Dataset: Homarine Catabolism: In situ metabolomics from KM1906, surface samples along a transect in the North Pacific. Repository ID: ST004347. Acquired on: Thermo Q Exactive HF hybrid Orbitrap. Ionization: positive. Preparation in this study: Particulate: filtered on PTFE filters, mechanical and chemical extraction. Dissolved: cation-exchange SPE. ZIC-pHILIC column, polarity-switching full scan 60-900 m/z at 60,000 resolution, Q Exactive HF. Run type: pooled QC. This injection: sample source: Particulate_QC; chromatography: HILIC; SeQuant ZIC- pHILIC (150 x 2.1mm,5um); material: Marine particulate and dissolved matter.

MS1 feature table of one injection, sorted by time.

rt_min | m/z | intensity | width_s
17.40 | 168.596 | 6.1e4 | 24
17.42 | 198.185 | 3.9e4 | 12
17.42 | 500.949 | 3.8e4 | 7
17.43 | 212.938 | 4.4e4 | 62
17.45 | 542.941 | 4.9e4 | 21
17.45 | 97.065 | 3.5e4 | 21
17.46 | 109.102 | 4.2e4 | 64
17.46 | 227.241 | 4.2e4 | 21
17.46 | 155.107 | 3.0e4 | 7
17.49 | 142.048 | 4.6e4 | 52
17.49 | 89.060 | 3.7e4 | 16
17.49 | 83.039 | 3.5e4 | 32
17.49 | 360.181 | 3.2e4 | 7
17.49 | 131.118 | 3.0e4 | 11
17.51 | 416.979 | 4.4e4 | 68
17.51 | 397.971 | 3.2e4 | 17
17.51 | 239.964 | 3.1e4 | 7
17.53 | 424.264 | 4.5e4 | 7
17.53 | 60.065 | 3.7e4 | 9
17.53 | 228.019 | 3.3e4 | 5
17.53 | 278.995 | 3.2e4 | 14
17.54 | 130.086 | 1.8e5 | 32
17.54 | 251.135 | 3.8e4 | 15
17.54 | 543.943 | 3.3e4 | 6
17.54 | 350.017 | 3.0e4 | 10
17.56 | 438.999 | 3.7e4 | 65
17.56 | 262.050 | 3.0e4 | 21
17.57 | 167.107 | 3.0e4 | 22
17.59 | 105.074 | 3.6e4 | 4
17.60 | 126.066 | 3.5e4 | 7
17.60 | 100.040 | 3.2e4 | 26
17.62 | 210.109 | 5.0e4 | 24
17.63 | 104.107 | 3.4e4 | 42
17.65 | 84.081 | 9.0e4 | 34
17.65 | 199.054 | 3.1e4 | 19
17.65 | 227.024 | 3.0e4 | 20
17.66 | 110.072 | 3.9e4 | 23
17.66 | 106.038 | 3.4e4 | 53
17.66 | 93.041 | 3.2e4 | 66
17.66 | 107.086 | 3.0e4 | 26
17.68 | 415.982 | 3.9e4 | 39
17.68 | 542.941 | 3.2e4 | 22
17.68 | 445.926 | 3.0e4 | 9
17.68 | 397.972 | 3.0e4 | 6
17.69 | 125.020 | 8.6e4 | 139
17.69 | 115.123 | 8.4e4 | 97
17.69 | 83.018 | 7.0e4 | 50
17.69 | 123.117 | 3.9e4 | 18
17.71 | 77.039 | 6.4e4 | 32
17.72 | 167.047 | 1.4e5 | 235
17.72 | 101.028 | 6.6e4 | 46
17.72 | 87.056 | 3.1e4 | 6
17.72 | 171.138 | 3.1e4 | 14
17.74 | 345.930 | 6.7e4 | 16
17.74 | 161.063 | 6.3e4 | 32
17.74 | 319.880 | 4.8e4 | 12
17.74 | 392.288 | 4.7e4 | 116
17.75 | 259.937 | 5.1e4 | 16
17.75 | 425.935 | 4.7e4 | 13
17.75 | 454.961 | 3.7e4 | 5
17.75 | 218.003 | 3.6e4 | 14
17.75 | 96.056 | 3.3e4 | 13
17.77 | 321.913 | 1.1e5 | 15
17.77 | 346.926 | 6.3e4 | 14
17.77 | 77.039 | 5.7e4 | 15
17.77 | 183.078 | 3.6e4 | 20
17.78 | 320.929 | 1.1e5 | 16
17.78 | 360.906 | 9.1e4 | 16
17.78 | 441.914 | 5.0e4 | 18
17.78 | 366.911 | 4.5e4 | 15
17.80 | 274.959 | 2.1e5 | 14
17.80 | 325.884 | 5.3e4 | 15
17.81 | 448.952 | 9.9e4 | 15
17.81 | 312.041 | 3.1e4 | 15
17.83 | 95.050 | 2.2e5 | 20
17.83 | 262.888 | 1.2e5 | 14
17.83 | 164.136 | 3.1e4 | 8
17.84 | 145.028 | 3.7e4 | 9
17.84 | 131.118 | 3.0e4 | 7
17.84 | 191.164 | 3.0e4 | 12
17.84 | 181.122 | 2.9e4 | 19
17.86 | 84.064 | 3.5e4 | 9
17.87 | 227.237 | 4.8e4 | 20
17.87 | 212.165 | 3.8e4 | 24
17.87 | 98.985 | 3.2e4 | 26
17.89 | 126.041 | 1.9e5 | 258
17.89 | 217.007 | 2.9e4 | 23
17.92 | 220.133 | 5.1e4 | 51
17.92 | 212.938 | 4.3e4 | 18
17.92 | 502.916 | 3.3e4 | 6
17.92 | 105.074 | 3.2e4 | 10
17.93 | 91.030 | 4.0e4 | 68
17.93 | 144.031 | 3.1e4 | 34
17.95 | 99.988 | 3.1e4 | 23
17.96 | 277.111 | 7.4e4 | 31
17.96 | 141.114 | 4.8e4 | 48
17.96 | 343.154 | 4.8e4 | 45
17.98 | 142.048 | 4.1e4 | 9
17.98 | 151.097 | 3.7e4 | 14
17.98 | 243.017 | 3.3e4 | 17
